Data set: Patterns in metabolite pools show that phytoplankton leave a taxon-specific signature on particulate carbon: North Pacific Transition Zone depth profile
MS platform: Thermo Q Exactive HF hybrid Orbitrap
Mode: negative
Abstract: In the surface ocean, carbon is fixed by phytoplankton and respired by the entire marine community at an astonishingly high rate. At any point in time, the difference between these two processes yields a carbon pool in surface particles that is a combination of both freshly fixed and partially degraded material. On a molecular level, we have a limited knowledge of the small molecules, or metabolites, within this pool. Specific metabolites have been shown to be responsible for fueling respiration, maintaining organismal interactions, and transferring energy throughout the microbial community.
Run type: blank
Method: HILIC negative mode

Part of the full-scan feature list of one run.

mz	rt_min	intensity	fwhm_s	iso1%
306.249	1.55	4.0e6	5	24
283.265	1.55	2.0e6	9	20
309.271	1.55	1.8e6	5	-
435.412	1.55	1.4e6	6	25
251.096	1.55	8.5e5	5	-
255.233	1.56	5.0e6	7	16
343.274	1.56	3.1e6	6	31
342.267	1.56	1.5e6	6	-
61.001	1.56	1.4e6	73	-
325.263	1.56	1.2e6	6	-
324.257	1.56	1.1e6	5	-
320.229	1.56	1.0e6	6	24
364.255	1.56	9.1e5	7	25
323.250	1.56	6.5e5	6	-
348.260	1.56	5.3e5	5	26
396.245	1.56	4.9e5	6	-
374.257	1.58	5.3e5	6	-
227.202	1.59	4.5e6	6	15
338.239	1.59	1.4e6	8	34
327.279	1.59	8.9e5	6	31
322.244	1.59	8.8e5	5	-
193.090	1.59	8.2e5	6	-
359.269	1.59	5.2e5	8	26
375.263	1.61	8.7e5	6	33
60.870	1.61	7.5e5	5	-
293.176	1.61	5.7e5	6	-
370.229	1.61	5.2e5	6	-
380.250	1.61	4.9e5	8	-
235.170	1.62	8.6e5	6	-
199.170	1.64	1.1e6	6	-
62.996	1.65	7.9e6	589	-
60.983	1.70	1.2e6	15	-
171.139	1.71	9.3e5	7	-
114.935	1.73	2.8e6	14	-
106.040	1.74	2.4e6	4	-
172.139	1.76	2.7e6	5	10
60.008	1.76	2.2e6	10	-
157.123	1.76	2.0e6	6	9
60.870	1.76	6.3e5	6	-
94.980	1.82	1.4e6	28	-
143.107	1.86	1.5e6	6	-
60.870	1.90	6.5e5	8	-
60.008	1.93	2.4e6	6	-
114.935	1.99	2.6e6	10	-
129.091	2.01	5.7e5	7	-
242.176	2.03	5.4e5	7	-
106.040	2.04	5.2e6	4	-
83.024	2.04	1.4e6	4	-
107.035	2.04	1.3e6	7	-
109.040	2.04	8.1e5	4	-
132.056	2.04	7.1e5	8	-
91.029	2.04	6.3e5	5	-
185.028	2.04	4.8e5	7	-
103.039	2.06	2.1e6	32	-
60.983	2.06	8.7e5	4	-
207.012	2.06	5.9e5	5	-
60.983	2.09	1.2e6	16	-
114.935	2.12	2.7e6	16	-
60.870	2.12	7.4e5	13	-
61.001	2.15	8.0e5	5	-
60.983	2.21	1.1e6	10	-
115.076	2.22	2.9e6	5	7
91.021	2.24	4.5e6	5	-
237.125	2.27	8.0e5	14	-
100.960	2.27	5.5e5	4	-
101.060	2.29	6.9e5	7	-
87.044	2.33	5.3e5	23	-
60.870	2.36	6.5e5	9	-
106.040	2.38	3.2e6	4	-
83.024	2.38	1.2e6	5	-
107.035	2.38	9.9e5	4	-
61.017	2.45	5.1e5	32	-
60.008	2.47	3.2e6	32	-
60.983	2.47	1.2e6	20	-
61.001	2.48	7.5e5	4	-
75.008	2.52	6.6e6	12	3
60.870	2.53	7.6e5	8	-
61.017	2.55	7.2e5	16	-
106.040	2.58	3.4e6	4	-
109.040	2.58	7.7e5	4	-
60.870	2.64	7.8e5	5	-
106.040	2.65	4.6e6	4	-
83.024	2.65	1.5e6	4	-
107.035	2.65	1.2e6	6	-
109.040	2.65	8.9e5	4	-
132.056	2.65	5.7e5	4	-
60.983	2.73	1.2e6	15	-
60.967	2.73	9.9e5	5	-
60.870	2.73	8.4e5	7	-
114.935	2.76	2.8e6	26	-
106.040	2.79	2.8e6	4	-
60.008	2.79	2.7e6	5	-
107.035	2.79	7.1e5	5	-
114.935	2.82	2.6e6	6	-
60.008	2.88	2.5e6	17	-
60.870	2.91	7.2e5	6	-
106.040	2.93	4.4e6	4	5
83.024	2.93	1.5e6	4	-
107.035	2.93	1.3e6	5	-
109.040	2.93	7.9e5	4	-
132.056	2.93	6.6e5	5	-
145.051	2.93	5.0e5	5	-
91.029	2.93	4.8e5	5	-
60.983	2.99	1.2e6	11	-
125.035	3.00	5.5e5	15	-
124.990	3.08	1.2e6	11	-
96.959	3.09	7.4e5	17	-
60.870	3.11	8.3e5	19	-
60.008	3.12	2.2e6	4	10
60.983	3.17	1.0e6	9	-
61.001	3.20	9.3e5	5	-
337.907	3.24	3.0e6	117	4
114.935	3.30	6.4e6	22	-
106.040	3.32	1.7e6	7	-
205.867	3.32	1.2e6	15	-
214.833	3.32	5.1e5	15	-
116.934	3.33	3.2e6	11	-
203.869	3.33	1.5e6	15	-
60.967	3.33	9.2e5	10	-
60.870	3.33	7.3e5	12	-
123.901	3.33	6.5e5	33	-
105.935	3.33	5.6e5	44	-
428.838	3.33	5.5e5	15	-
426.839	3.33	5.5e5	24	-
194.868	3.35	5.2e5	16	-
83.024	3.38	6.0e5	5	-
135.944	3.49	5.1e5	43	-
60.967	3.50	9.6e5	6	-
60.983	3.52	1.0e6	11	-
106.040	3.56	2.5e6	4	-
196.910	3.56	8.9e5	11	-
107.035	3.56	7.5e5	5	-
83.024	3.66	5.9e5	15	-
60.983	3.70	1.1e6	5	-
60.870	3.70	7.4e5	5	-
60.967	3.92	6.0e5	17	-
114.935	3.95	1.8e6	6	-
115.076	3.95	5.1e5	46	-
60.983	3.96	1.2e6	12	-
83.024	3.96	8.5e5	8	-
60.983	4.10	1.0e6	9	-
203.869	4.10	7.3e5	26	-
83.024	4.11	7.3e5	9	-
114.935	4.13	4.2e6	39	-
116.934	4.13	2.0e6	95	-
205.867	4.14	7.2e5	27	-
123.901	4.14	4.9e5	75	-
106.040	4.20	2.1e6	5	-
110.975	4.25	6.7e5	13	-
60.983	4.26	1.2e6	11	-
60.870	4.29	6.8e5	6	-
60.967	4.37	9.9e5	12	-
61.017	4.37	6.8e5	11	-
106.040	4.40	1.8e6	3	-
60.983	4.40	1.2e6	13	-
60.008	4.43	2.3e6	41	-
106.040	4.46	2.8e6	4	-
134.046	4.46	1.4e6	13	-
60.870	4.46	8.9e5	15	-
106.040	4.58	4.7e6	4	-
83.024	4.58	1.9e6	4	-
107.035	4.58	1.1e6	4	-
109.040	4.58	9.0e5	4	-
82.040	4.58	5.4e5	6	-
92.024	4.58	5.3e5	10	-
132.056	4.58	4.9e5	6	-
61.001	4.70	9.9e5	5	-
60.870	4.70	6.5e5	7	-
134.046	4.76	2.2e6	20	-
60.983	4.81	1.0e6	7	-
114.935	4.85	2.7e6	15	-
60.966	4.85	6.9e5	6	-
61.017	4.85	5.9e5	8	-
61.002	4.91	6.6e5	5	-
60.983	4.96	1.1e6	13	-
106.040	5.05	2.4e6	5	-
94.980	5.05	1.6e6	194	-
107.035	5.05	5.4e5	5	-
114.935	5.07	2.6e6	5	-
103.039	5.11	1.7e6	54	-
60.870	5.13	8.9e5	4	-
61.115	5.13	8.8e5	15	-
106.040	5.20	4.2e6	4	-
83.024	5.20	1.8e6	4	-
107.035	5.20	1.2e6	7	-
60.967	5.20	8.5e5	19	-
109.040	5.20	7.8e5	5	-
91.029	5.20	6.3e5	6	-
60.870	5.26	7.2e5	9	-
126.904	5.29	3.8e6	10	-
61.987	5.32	3.8e6	5	-
215.838	5.32	1.3e6	12	-
94.980	5.34	1.5e6	18	-
106.040	5.35	1.8e6	4	-
60.983	5.35	1.1e6	7	-
217.836	5.35	5.8e5	12	-
107.035	5.35	5.7e5	4	-
61.002	5.35	5.0e5	14	-
71.013	5.40	5.3e6	38	-
94.980	5.40	1.5e6	4	-
61.987	5.44	8.7e6	10	-
60.870	5.44	8.1e5	10	-
94.980	5.57	1.6e6	9	-
60.983	5.58	1.1e6	14	-
60.870	5.61	6.5e5	13	-
172.007	5.63	1.3e6	15	-
107.035	5.66	5.0e5	11	-
114.935	5.75	2.8e6	51	-
61.017	5.78	6.5e5	25	-
179.087	5.79	3.1e6	25	-
83.024	5.81	9.3e5	4	-
106.040	5.82	1.7e6	6	-
61.002	5.84	5.4e5	10	-
103.039	5.89	1.6e6	57	-
60.870	5.90	6.5e5	10	-
60.983	5.92	1.2e6	27	-
123.901	5.98	5.6e5	39	-
116.934	5.99	1.4e6	126	-
60.870	6.01	7.7e5	12	-
114.935	6.07	2.6e6	8	-
60.870	6.19	7.6e5	12	-
106.040	6.25	3.7e6	4	-
83.024	6.25	1.3e6	4	-
107.035	6.25	9.2e5	3	-
91.029	6.25	4.9e5	7	-
60.983	6.37	1.2e6	17	-
60.967	6.37	9.0e5	5	-
94.980	6.43	8.0e6	31	2
106.040	6.46	2.1e6	4	-
107.035	6.46	6.5e5	4	-
89.023	6.48	5.8e5	24	-
60.967	6.51	9.2e5	5	-
60.983	6.55	1.2e6	9	-
135.944	6.55	5.0e5	200	-
60.008	6.69	2.6e6	83	6
106.040	6.70	4.7e6	5	-
83.024	6.70	1.5e6	5	-
107.035	6.70	1.2e6	5	-
109.040	6.70	9.8e5	5	-
132.056	6.70	7.8e5	5	-
91.029	6.70	5.6e5	4	-
87.044	6.75	5.3e5	298	-
106.040	6.81	1.5e6	4	-
106.040	6.87	2.7e6	4	-
83.024	6.87	9.3e5	13	-
61.996	6.88	9.9e5	585	-
60.983	6.93	1.1e6	15	-
109.040	6.94	6.1e5	11	-
103.039	7.06	1.6e6	55	-
94.980	7.12	2.0e6	24	-
60.983	7.12	1.2e6	22	-
61.002	7.12	6.9e5	7	-
60.967	7.41	6.7e5	5	-
178.072	7.44	9.2e5	17	-
60.982	7.45	7.1e5	5	-
60.967	7.50	7.5e5	4	-
168.050	7.50	5.4e5	527	-
83.024	7.51	8.3e5	5	-
109.040	7.51	6.7e5	16	-
167.057	7.51	6.0e5	529	-
94.980	7.53	2.0e6	9	-
60.983	7.54	1.0e6	7	-
61.001	7.56	9.1e5	7	-
132.056	7.57	5.7e5	15	-
61.017	7.59	5.7e5	4	-
60.967	7.60	6.9e5	9	-
107.035	7.63	8.6e5	12	-
106.040	7.65	2.7e6	13	-
114.935	7.66	1.8e6	4	-
60.983	7.66	8.6e5	7	-
94.980	7.68	1.9e6	9	-
94.980	7.72	2.3e6	6	-
128.034	7.74	3.3e6	14	6
115.076	7.74	5.5e5	343	-
61.001	7.75	1.3e6	142	-
60.983	7.75	7.8e5	7	-
124.990	7.77	7.8e6	30	2
114.935	7.77	1.9e6	111	-
60.967	7.80	8.4e5	7	-
61.017	7.80	7.2e5	13	-
60.967	7.86	1.0e6	13	-
60.983	7.88	1.1e6	8	-
61.017	7.89	5.7e5	4	-
139.016	7.94	9.1e5	13	-
126.997	7.95	5.7e5	5	-
94.980	7.98	2.1e6	48	-
126.997	8.03	5.9e5	13	-
83.024	8.06	9.0e5	4	-
82.029	8.06	5.0e5	3	-
132.056	8.06	4.9e5	6	-
61.002	8.16	6.5e5	8	-
132.056	8.22	5.8e5	10	-
60.983	8.24	1.1e6	12	-
106.040	8.31	2.7e6	6	-
60.983	8.31	1.1e6	11	-
107.035	8.31	1.1e6	6	-
91.029	8.31	5.1e5	6	-
166.054	8.33	1.0e7	567	-
123.901	8.33	8.4e5	114	-
560.877	8.33	4.9e5	5	-
60.870	8.36	7.7e5	16	-
60.008	8.38	2.9e6	161	-
61.001	8.38	1.1e6	6	-
150.041	8.39	2.8e6	12	6
60.983	8.41	9.7e5	8	-
105.935	8.44	6.1e5	101	-
155.001	8.47	7.1e5	35	-
61.017	8.51	7.7e5	4	-
106.040	8.59	3.6e6	4	-
107.035	8.59	1.2e6	4	-
109.040	8.59	8.0e5	4	-
132.056	8.59	5.8e5	4	-
83.024	8.59	5.7e5	6	-
60.983	8.60	1.2e6	8	-
60.967	8.61	9.1e5	14	-
61.017	8.61	7.9e5	7	-
60.870	8.61	5.6e5	11	-
139.016	8.61	5.1e5	15	-
94.980	8.63	1.7e6	75	-
142.916	8.64	8.8e5	4	-
60.982	8.70	1.0e6	6	-
258.783	8.70	7.2e5	14	-
106.040	8.75	2.8e6	9	-
83.024	8.75	9.9e5	12	-
107.035	8.75	9.1e5	4	-
145.051	8.75	5.3e5	9	-
290.007	8.82	4.9e5	43	-
182.825	8.86	1.2e6	34	-
375.605	8.89	3.9e6	6	-
296.688	8.89	6.3e5	4	-
140.918	8.90	1.1e7	11	-
60.983	8.95	1.1e6	13	-
301.684	8.98	2.4e6	43	-
60.967	9.01	9.2e5	8	-
80.916	9.02	7.8e7	25	-
78.918	9.02	6.7e7	25	-
140.918	9.02	1.3e7	18	-
142.916	9.02	1.3e7	28	-
224.763	9.02	2.0e6	27	-
220.767	9.02	1.1e6	27	-
60.983	9.02	9.5e5	5	-
155.001	9.08	2.0e6	11	-
180.827	9.08	7.0e5	33	-
222.765	9.10	2.6e6	29	-
158.844	9.11	4.8e5	28	-
106.040	9.13	3.5e6	5	-
83.024	9.13	1.4e6	4	-
107.035	9.13	8.7e5	5	-
109.040	9.13	8.6e5	5	-
160.842	9.13	8.1e5	28	-
184.823	9.13	5.8e5	34	-
145.051	9.13	5.3e5	5	-
132.056	9.13	5.0e5	6	-
303.682	9.14	2.8e6	43	-
305.680	9.14	1.7e6	43	-
299.686	9.16	6.8e5	43	-
60.983	9.20	1.2e6	10	-
292.005	9.22	5.4e5	44	-
167.851	9.23	1.4e6	47	-
60.870	9.23	8.1e5	18	-
390.822	9.23	7.4e5	43	-
169.849	9.25	2.2e6	47	-
258.783	9.25	6.5e5	15	-
392.820	9.26	1.1e6	41	-
171.847	9.26	6.3e5	46	-
132.056	9.26	5.4e5	13	-
60.983	9.32	9.5e5	8	-
61.017	9.32	6.5e5	18	-
337.907	9.34	1.2e6	14	-
60.967	9.38	9.6e5	10	-
61.001	9.41	1.2e6	55	-
123.901	9.44	1.6e6	4	-
60.983	9.47	1.1e6	9	-
346.872	9.47	7.7e5	10	-
348.870	9.47	5.3e5	10	-
123.901	9.49	1.7e6	12	-
125.899	9.50	7.3e5	14	-
178.815	9.50	6.2e5	11	-
107.035	9.52	9.2e5	4	-
169.833	9.58	1.3e6	19	-
167.836	9.58	1.2e6	15	-
171.831	9.58	7.8e5	15	-
83.024	9.58	6.9e5	4	-
60.870	9.61	5.9e5	13	-
60.983	9.62	9.1e5	10	-
280.060	9.68	5.1e5	13	-
149.045	9.68	4.8e5	8	-
244.083	9.70	8.9e6	13	11
248.055	9.77	1.1e6	53	-
94.924	9.77	6.7e5	13	-
196.065	9.85	7.1e5	54	-
246.058	9.86	2.7e6	54	-
94.924	9.86	8.3e5	35	-
197.808	9.89	5.0e7	4	-
195.811	9.89	4.2e7	5	-
132.867	9.89	5.2e6	51	-
134.864	9.89	4.0e6	53	-
136.862	9.89	1.5e6	51	-
106.040	9.91	2.4e6	13	6
60.983	9.91	6.2e5	11	-
